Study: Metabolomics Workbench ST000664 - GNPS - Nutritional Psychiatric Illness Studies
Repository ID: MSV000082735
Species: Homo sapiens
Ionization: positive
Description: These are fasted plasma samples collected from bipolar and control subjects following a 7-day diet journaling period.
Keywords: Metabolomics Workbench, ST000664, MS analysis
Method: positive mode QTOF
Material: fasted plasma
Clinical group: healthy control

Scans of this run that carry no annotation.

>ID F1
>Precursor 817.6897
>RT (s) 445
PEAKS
184.0729 <36> 465.3437 <2> 758.5114 <7> 759.5653 <15> 759.6328 <100>
END

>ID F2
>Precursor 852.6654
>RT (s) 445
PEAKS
184.0731 <13> 794.6035 <100>
END

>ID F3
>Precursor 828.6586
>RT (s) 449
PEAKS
184.0742 <14> 770.6039 <100> 828.6530 <37>
END

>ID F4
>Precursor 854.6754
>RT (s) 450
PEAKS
184.0738 <11> 796.6184 <100> 854.6708 <14>
END

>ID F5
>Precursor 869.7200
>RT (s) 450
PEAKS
184.0739 <17> 811.6644 <100> 869.7112 <18>
END

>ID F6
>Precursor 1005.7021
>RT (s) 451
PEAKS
184.0735 <13> 811.5923 <9> 811.6636 <100> 1005.6929 <26>
END

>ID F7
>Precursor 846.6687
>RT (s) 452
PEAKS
184.0743 <11> 788.6131 <100> 846.6626 <17>
END

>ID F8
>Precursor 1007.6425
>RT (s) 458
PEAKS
184.0739 <16> 185.0771 <3> 811.6559 <3> 812.6334 <35> 813.6208 <100> 813.6732 <73>
947.6084 <2> 949.6959 <2> 1007.6559 <53>
END

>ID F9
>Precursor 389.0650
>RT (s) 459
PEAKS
116.9684 <27> 134.9798 <4> 152.9899 <2> 195.0359 <100> 371.0554 <19> 389.0646 <6>
END

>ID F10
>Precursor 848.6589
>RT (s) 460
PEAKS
184.0736 <15> 789.6160 <3> 790.6204 <31> 848.6534 <100>
END

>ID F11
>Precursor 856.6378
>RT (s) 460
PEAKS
184.0732 <18> 796.6440 <4> 797.6237 <2> 798.6328 <96> 856.6396 <100>
END

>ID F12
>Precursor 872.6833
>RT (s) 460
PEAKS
184.0735 <11> 814.6299 <100> 872.6730 <26>
END

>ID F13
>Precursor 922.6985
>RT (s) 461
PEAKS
184.0724 <8> 837.6077 <3> 838.6404 <2> 862.5675 <4> 864.6459 <100> 922.6894 <33>
END

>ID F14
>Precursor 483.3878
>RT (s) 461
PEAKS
85.1005 <3> 99.0245 <3> 117.0354 <26> 133.0830 <3> 177.1131 <4> 267.2637 <3>
270.2807 <9> 284.1718 <5> 284.1920 <4> 427.3397 <4> 483.3880 <100>
END

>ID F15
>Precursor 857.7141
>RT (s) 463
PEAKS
184.0730 <16> 195.0358 <24> 799.6592 <100> 857.7092 <11>
END

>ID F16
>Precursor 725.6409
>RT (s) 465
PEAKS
59.0626 <12> 325.2198 <1> 365.2656 <1> 440.1981 <1> 496.2630 <1> 542.4950 <2>
553.3478 <1> 592.4998 <1> 608.4027 <1> 609.4178 <1> 621.0360 <1> 627.7811 <1>
643.5254 <1> 663.4954 <2> 666.4754 <9> 725.6385 <100>
END

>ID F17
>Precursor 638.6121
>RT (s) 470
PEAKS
59.0617 <3> 283.2624 <7> 311.2981 <8> 337.2758 <9> 338.2762 <14> 339.2826 <14>
340.2924 <15> 341.2928 <12> 603.5244 <100> 620.5941 <3> 621.3126 <2> 621.5340 <17>
END

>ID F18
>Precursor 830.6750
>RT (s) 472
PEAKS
184.0736 <17> 772.6196 <100> 830.6708 <33>
END

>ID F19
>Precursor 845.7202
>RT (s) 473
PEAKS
184.0738 <19> 787.6660 <100> 845.7188 <14>
END

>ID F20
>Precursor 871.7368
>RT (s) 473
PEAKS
184.0741 <17> 813.6832 <100> 871.7371 <13>
END

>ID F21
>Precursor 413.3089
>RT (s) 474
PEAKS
86.0966 <2> 104.1080 <1> 118.9223 <3> 136.9275 <1> 148.8878 <7> 162.9437 <4>
162.9497 <6> 180.9535 <3> 222.0204 <8> 232.9849 <28> 240.0358 <6> 250.9954 <9>
264.2695 <16> 265.2625 <2> 269.0201 <2> 281.2003 <4> 293.0037 <31> 294.0069 <2>
294.2078 <2> 311.0098 <4> 311.0279 <6> 348.3563 <1> 353.0333 <8> 353.0754 <1>
382.1868 <1> 404.3048 <27> 413.3127 <100>
END

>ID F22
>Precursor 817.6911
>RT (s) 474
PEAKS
184.0739 <18> 185.0766 <6> 186.0775 <3> 187.0782 <1> 626.5780 <1> 626.6093 <1>
750.5873 <2> 758.5391 <1> 758.5764 <2> 759.5723 <36> 799.6752 <3> 809.6655 <2>
813.6728 <3> 815.0575 <1> 817.6914 <100>
END

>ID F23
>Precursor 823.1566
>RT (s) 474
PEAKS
124.9988 <2> 184.0734 <52> 185.0690 <3> 626.5736 <12> 627.5788 <13> 639.5803 <3>
652.6044 <20> 653.6076 <11> 653.6331 <2> 750.5554 <6> 750.5768 <21> 750.6112 <6>
751.5751 <27> 763.5557 <5> 763.5835 <8> 763.6160 <3> 764.5841 <5> 764.6146 <9>
776.5851 <18> 776.6183 <3> 777.5623 <4> 777.5895 <12> 809.5686 <5> 809.6525 <100>
810.5720 <3> 810.6029 <3> 810.6557 <93> 814.6664 <3> 815.6436 <4> 823.1556 <38>
END

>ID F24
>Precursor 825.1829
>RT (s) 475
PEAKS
184.0736 <70> 185.0774 <6> 612.5733 <3> 652.5846 <8> 652.6107 <8> 653.5868 <8>
766.5576 <2> 776.5909 <28> 777.5962 <25> 809.6511 <8> 810.6652 <2> 813.6837 <100>
814.6146 <11> 814.6859 <94> 815.6794 <5> 819.6486 <11> 820.1555 <7>
END

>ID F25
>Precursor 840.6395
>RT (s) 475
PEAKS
184.0737 <17> 652.6031 <2> 776.5772 <1> 776.6076 <1> 782.5685 <37> 822.6869 <1>
835.6765 <2> 840.6437 <100>
END

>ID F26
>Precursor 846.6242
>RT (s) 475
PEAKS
184.0746 <18> 787.6710 <6> 788.6685 <100>
END

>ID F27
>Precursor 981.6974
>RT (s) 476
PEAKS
184.0738 <14> 787.6017 <3> 787.6667 <100> 981.6890 <26>
END

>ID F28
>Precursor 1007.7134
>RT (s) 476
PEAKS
184.0734 <13> 813.6826 <100> 1007.7109 <22>
END

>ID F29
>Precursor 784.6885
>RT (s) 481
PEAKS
184.0733 <33> 236.2377 <3> 264.2689 <22> 282.2797 <2> 574.5928 <2> 586.5917 <13>
588.6031 <3> 604.5997 <43> 622.6105 <6> 643.5968 <6> 725.5047 <3> 766.6506 <100>
END

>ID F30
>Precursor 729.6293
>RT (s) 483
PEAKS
59.0632 <12> 184.0748 <6> 195.0368 <1> 314.2819 <1> 337.2746 <1> 337.2940 <1>
338.2809 <1> 339.2954 <1> 392.3142 <1> 552.5117 <1> 577.5275 <1> 669.5110 <3>
671.4954 <1> 694.6033 <2> 729.6219 <100>
END

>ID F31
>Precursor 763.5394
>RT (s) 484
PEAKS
116.9688 <4> 184.0740 <100> 185.0756 <17> 195.0367 <92>
END

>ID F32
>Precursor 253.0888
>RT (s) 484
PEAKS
59.0633 <41> 88.9380 <2> 114.9541 <2> 116.9692 <67> 134.9796 <6> 152.9908 <3>
195.0368 <100> 253.0906 <12>
END

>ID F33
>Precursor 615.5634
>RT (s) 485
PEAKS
313.2755 <7> 314.2765 <22> 315.2803 <21> 316.2846 <11> 339.2892 <6> 340.2940 <18>
341.2971 <24> 342.3021 <14> 578.5192 <8> 579.5307 <7> 580.5289 <100> 598.5374 <7>
615.5615 <43>
END

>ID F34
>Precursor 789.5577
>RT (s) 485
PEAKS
116.9685 <2> 124.9999 <2> 184.0741 <100> 185.0771 <14> 186.0780 <3> 195.0370 <47>
771.6592 <3> 787.1495 <3> 789.5623 <11>
END

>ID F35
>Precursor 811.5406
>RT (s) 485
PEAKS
124.9995 <3> 184.0742 <91> 185.0778 <5> 217.0179 <45> 262.2539 <6> 263.2594 <4>
264.2701 <3> 613.6160 <4> 617.5103 <100> 627.5854 <3> 628.5970 <16> 630.6242 <5>
631.6192 <19> 750.5786 <5> 751.5404 <3> 751.5714 <5> 752.5082 <3> 752.5418 <4>
752.5915 <40> 776.5866 <3> 787.6741 <7> 793.6740 <63> 809.0081 <3> 809.6541 <9>
811.5318 <35>
END

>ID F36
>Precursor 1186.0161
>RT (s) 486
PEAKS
591.4915 <41> 617.5106 <100> 1186.0170 <30>
END

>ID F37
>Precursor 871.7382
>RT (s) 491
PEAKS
184.0732 <17> 813.6133 <3> 813.6820 <100> 871.7339 <18>
END

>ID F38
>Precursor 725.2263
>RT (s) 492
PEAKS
59.0629 <19> 116.9753 <2> 195.0352 <29> 426.9949 <1> 427.0095 <2> 621.0403 <30>
643.5125 <7> 664.9874 <3> 665.0216 <9> 725.2251 <100>
END

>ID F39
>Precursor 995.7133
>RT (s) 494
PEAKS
184.0738 <13> 801.6835 <100> 995.7117 <24>
END

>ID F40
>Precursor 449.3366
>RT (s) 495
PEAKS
59.0632 <92> 162.9453 <9> 195.0341 <12> 255.0860 <11> 411.3086 <19> 419.2941 <15>
419.3086 <10> 420.3226 <85> 449.3402 <100>
END
